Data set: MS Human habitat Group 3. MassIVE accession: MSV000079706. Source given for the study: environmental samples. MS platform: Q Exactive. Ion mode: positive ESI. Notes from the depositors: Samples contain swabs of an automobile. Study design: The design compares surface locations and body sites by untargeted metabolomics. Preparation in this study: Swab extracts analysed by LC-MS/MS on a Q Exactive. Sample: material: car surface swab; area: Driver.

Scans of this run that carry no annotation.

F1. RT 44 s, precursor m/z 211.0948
BEGIN PEAKS
83.023	6
84.961	8
88.077	8
93.072	5
95.051	8
95.087	7
99.046	6
99.989	18
105.035	25
109.066	6
109.103	9
113.965	7
117.999	8
129.987	6
130.984	21
146.997	5
149.062	37
153.055	5
153.093	7
166.984	6
167.073	7
174.994	7
184.996	52
188.927	5
188.971	6
189.010	88
190.938	17
192.104	7
193.005	8
193.091	5
193.933	6
195.105	6
200.923	34
206.981	6
207.022	100
211.099	51
END PEAKS

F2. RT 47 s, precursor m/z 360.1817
BEGIN PEAKS
102.092	100
123.119	20
161.153	4
186.925	5
203.055	6
216.889	4
220.085	6
227.197	5
232.930	6
260.113	41
END PEAKS

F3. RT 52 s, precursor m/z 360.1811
BEGIN PEAKS
84.082	6
102.092	100
123.118	23
203.058	8
204.060	4
220.084	9
260.113	56
261.119	5
268.321	4
358.257	5
END PEAKS

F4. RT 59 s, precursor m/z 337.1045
BEGIN PEAKS
77.681	6
81.623	5
115.388	7
119.482	6
125.305	6
137.468	6
144.431	6
184.172	50
220.635	7
315.889	9
337.104	100
END PEAKS

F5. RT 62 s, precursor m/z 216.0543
BEGIN PEAKS
84.960	26
102.971	3
107.087	2
111.045	3
120.109	2
130.033	3
155.072	2
157.026	28
176.935	3
188.062	5
192.951	11
193.950	8
194.078	4
194.944	100
196.951	2
198.045	5
205.040	3
212.957	15
216.054	49
END PEAKS

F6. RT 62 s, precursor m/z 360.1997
BEGIN PEAKS
81.071	5
84.082	6
102.092	100
103.096	3
123.111	5
123.119	21
124.067	3
128.108	3
220.084	7
260.113	38
261.118	5
307.834	4
338.857	4
360.202	75
END PEAKS

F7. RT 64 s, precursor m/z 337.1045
BEGIN PEAKS
131.102	3
184.170	49
315.892	4
337.104	100
END PEAKS

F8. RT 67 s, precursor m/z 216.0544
BEGIN PEAKS
84.960	27
102.092	2
102.971	4
155.072	3
157.028	13
170.050	3
173.083	2
176.935	5
188.046	3
188.062	15
192.083	3
192.951	11
193.950	10
194.944	100
198.046	8
206.074	2
212.957	5
216.054	57
END PEAKS

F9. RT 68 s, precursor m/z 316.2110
BEGIN PEAKS
77.879	2
81.071	5
84.082	6
85.066	5
102.093	5
115.040	3
123.119	15
149.061	5
150.065	10
159.067	22
176.094	27
214.173	3
216.123	100
217.111	3
217.130	16
217.917	3
222.907	3
294.871	3
END PEAKS

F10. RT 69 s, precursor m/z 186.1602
BEGIN PEAKS
81.071	6
83.087	15
84.960	25
88.022	60
88.970	6
90.948	45
95.087	11
105.936	54
107.087	6
107.952	4
108.960	5
109.066	5
113.965	23
116.953	16
117.961	6
118.944	16
118.969	16
119.977	22
122.963	5
123.082	20
123.946	72
125.098	5
128.951	60
131.975	5
134.963	6
135.947	28
136.955	20
141.092	5
146.961	32
153.958	21
159.971	7
163.005	6
163.940	100
163.990	7
164.983	89
181.951	86
END PEAKS

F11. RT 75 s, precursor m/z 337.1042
BEGIN PEAKS
85.095	9
184.170	100
235.882	8
274.294	10
END PEAKS

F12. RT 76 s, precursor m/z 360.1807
BEGIN PEAKS
81.071	6
84.082	3
102.092	100
103.096	3
123.119	20
124.121	3
128.109	3
232.931	2
338.857	2
356.868	3
END PEAKS

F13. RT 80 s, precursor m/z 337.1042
BEGIN PEAKS
116.953	5
142.161	5
184.170	62
257.895	5
315.889	6
323.949	5
337.105	100
END PEAKS

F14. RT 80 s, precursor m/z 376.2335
BEGIN PEAKS
90.030	6
102.092	88
115.040	8
123.118	8
186.078	14
244.120	7
258.136	19
276.148	10
376.234	100
END PEAKS

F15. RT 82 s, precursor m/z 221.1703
BEGIN PEAKS
81.071	5
84.961	6
85.066	9
89.061	10
90.977	67
91.056	22
119.049	43
119.087	6
123.118	22
135.045	10
137.062	5
140.145	22
145.051	7
151.111	5
163.029	4
163.041	19
163.077	9
171.125	100
174.987	5
178.123	39
179.111	4
193.141	5
198.020	6
198.981	4
202.107	34
221.173	18
END PEAKS

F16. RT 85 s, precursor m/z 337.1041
BEGIN PEAKS
84.082	3
148.044	4
162.005	4
184.170	100
185.175	5
263.066	4
321.033	4
337.104	80
END PEAKS

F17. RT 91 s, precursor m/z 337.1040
BEGIN PEAKS
184.170	100
185.175	4
202.212	3
337.104	41
END PEAKS

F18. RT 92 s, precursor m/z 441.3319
BEGIN PEAKS
84.082	5
102.092	85
113.909	5
123.118	7
140.145	31
354.000	6
441.332	100
END PEAKS

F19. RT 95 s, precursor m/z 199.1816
BEGIN PEAKS
81.071	6
83.086	9
88.970	7
93.071	6
95.050	19
95.087	11
97.066	5
100.076	41
101.061	13
102.093	15
106.993	7
107.952	8
114.973	6
123.045	5
123.082	8
125.003	24
125.962	7
128.951	100
131.975	5
135.082	7
135.945	46
140.047	30
141.056	7
146.961	73
153.956	32
155.072	6
155.977	20
158.005	14
158.961	45
169.052	17
176.973	9
176.984	6
177.959	12
181.088	15
194.943	50
199.181	51
END PEAKS

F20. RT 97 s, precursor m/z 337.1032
BEGIN PEAKS
95.087	9
101.061	9
102.093	17
126.883	5
128.108	5
142.130	6
155.033	7
184.172	12
315.889	5
323.034	5
326.110	6
337.104	100
END PEAKS

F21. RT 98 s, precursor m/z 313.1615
BEGIN PEAKS
105.035	7
123.043	6
149.060	100
160.171	4
181.084	35
183.065	11
216.124	6
310.144	3
313.162	31
END PEAKS

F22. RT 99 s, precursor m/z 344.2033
BEGIN PEAKS
81.071	6
87.046	36
89.061	8
102.093	36
123.117	42
133.087	8
144.102	100
145.107	6
198.834	4
217.807	4
232.930	5
250.942	7
344.207	57
END PEAKS

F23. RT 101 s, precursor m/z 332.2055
BEGIN PEAKS
81.071	6
91.929	6
123.119	25
140.145	20
149.062	39
173.150	5
185.803	6
206.174	6
243.267	5
253.200	5
308.903	7
332.206	100
END PEAKS

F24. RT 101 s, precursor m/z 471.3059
BEGIN PEAKS
102.092	100
103.096	5
123.118	15
140.843	3
152.873	3
170.120	20
302.201	7
471.306	62
END PEAKS

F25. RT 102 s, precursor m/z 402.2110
BEGIN PEAKS
81.071	6
84.082	3
102.093	6
123.119	29
129.039	3
130.927	3
145.051	20
202.107	100
203.113	6
271.099	3
402.211	51
END PEAKS

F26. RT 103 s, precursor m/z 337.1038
BEGIN PEAKS
92.949	5
99.083	6
102.093	22
109.123	5
127.863	5
128.109	20
138.864	5
155.033	20
196.951	5
206.154	19
282.186	5
337.104	100
END PEAKS

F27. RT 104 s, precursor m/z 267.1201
BEGIN PEAKS
75.936	17
82.028	17
89.061	33
95.087	17
99.045	22
115.138	17
117.976	22
122.957	20
154.875	19
179.106	37
184.960	20
209.082	100
209.117	27
211.097	39
216.893	30
217.071	19
220.908	34
223.155	24
238.156	21
238.778	18
244.890	99
END PEAKS

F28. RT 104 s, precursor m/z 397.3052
BEGIN PEAKS
125.008	5
140.144	46
160.819	5
258.174	19
397.306	100
END PEAKS

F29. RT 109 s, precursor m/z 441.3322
BEGIN PEAKS
88.982	4
102.092	100
103.096	7
104.956	5
113.095	5
123.118	12
140.145	9
184.172	5
231.832	5
287.152	5
302.045	6
384.749	5
441.333	76
END PEAKS

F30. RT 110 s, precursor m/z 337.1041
BEGIN PEAKS
102.093	29
128.108	17
149.188	5
155.034	26
184.172	7
206.154	7
315.889	9
337.104	100
END PEAKS

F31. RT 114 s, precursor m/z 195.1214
BEGIN PEAKS
89.060	65
93.071	12
95.051	4
95.087	5
97.066	3
107.044	2
107.051	12
107.087	3
109.066	5
109.077	3
109.960	10
113.965	15
114.950	2
123.082	3
125.062	10
131.087	3
131.976	5
133.087	15
135.044	100
135.118	3
136.049	27
137.061	5
137.097	8
139.076	4
149.963	10
151.040	7
151.077	4
151.098	5
167.974	5
172.955	12
172.979	4
177.093	3
179.074	3
179.092	8
179.108	4
195.122	87
END PEAKS

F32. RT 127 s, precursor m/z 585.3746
BEGIN PEAKS
84.082	15
102.092	100
103.096	5
123.119	15
151.033	4
202.107	37
284.190	20
300.781	3
385.274	8
406.985	4
490.575	4
530.398	4
534.426	4
585.373	83
END PEAKS

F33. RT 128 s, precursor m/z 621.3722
BEGIN PEAKS
84.082	16
166.161	6
169.858	2
184.170	100
185.175	6
230.083	3
298.206	14
467.355	5
521.236	2
600.714	3
621.373	28
END PEAKS

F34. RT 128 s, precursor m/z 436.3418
BEGIN PEAKS
84.082	13
149.023	100
150.029	16
166.160	5
167.036	15
214.102	3
237.922	4
284.190	5
295.259	4
298.205	5
306.172	15
END PEAKS

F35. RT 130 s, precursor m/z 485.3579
BEGIN PEAKS
102.092	100
123.118	5
128.109	4
167.853	3
184.172	12
199.967	3
202.111	4
252.080	3
302.200	12
303.202	3
375.388	3
446.406	3
485.360	63
END PEAKS

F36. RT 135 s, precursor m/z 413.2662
BEGIN PEAKS
89.061	10
102.092	81
133.973	6
202.110	7
215.089	6
301.143	18
396.390	6
413.265	100
END PEAKS

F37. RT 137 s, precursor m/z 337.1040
BEGIN PEAKS
102.092	9
130.902	5
315.888	6
337.104	100
END PEAKS

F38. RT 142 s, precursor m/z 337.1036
BEGIN PEAKS
102.093	100
279.126	23
314.879	22
END PEAKS

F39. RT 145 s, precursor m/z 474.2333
BEGIN PEAKS
81.071	10
84.082	12
89.061	3
99.045	2
102.093	15
115.041	3
123.117	32
124.122	3
159.067	11
202.110	3
203.055	19
216.123	32
217.130	4
220.085	3
253.008	3
260.113	100
261.116	16
344.933	2
474.233	50
END PEAKS

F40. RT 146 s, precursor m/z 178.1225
BEGIN PEAKS
88.023	2
91.056	13
98.986	2
109.103	2
119.051	46
120.054	5
121.066	1
137.098	3
147.046	5
155.977	2
161.062	3
172.955	3
174.987	3
178.125	100
END PEAKS
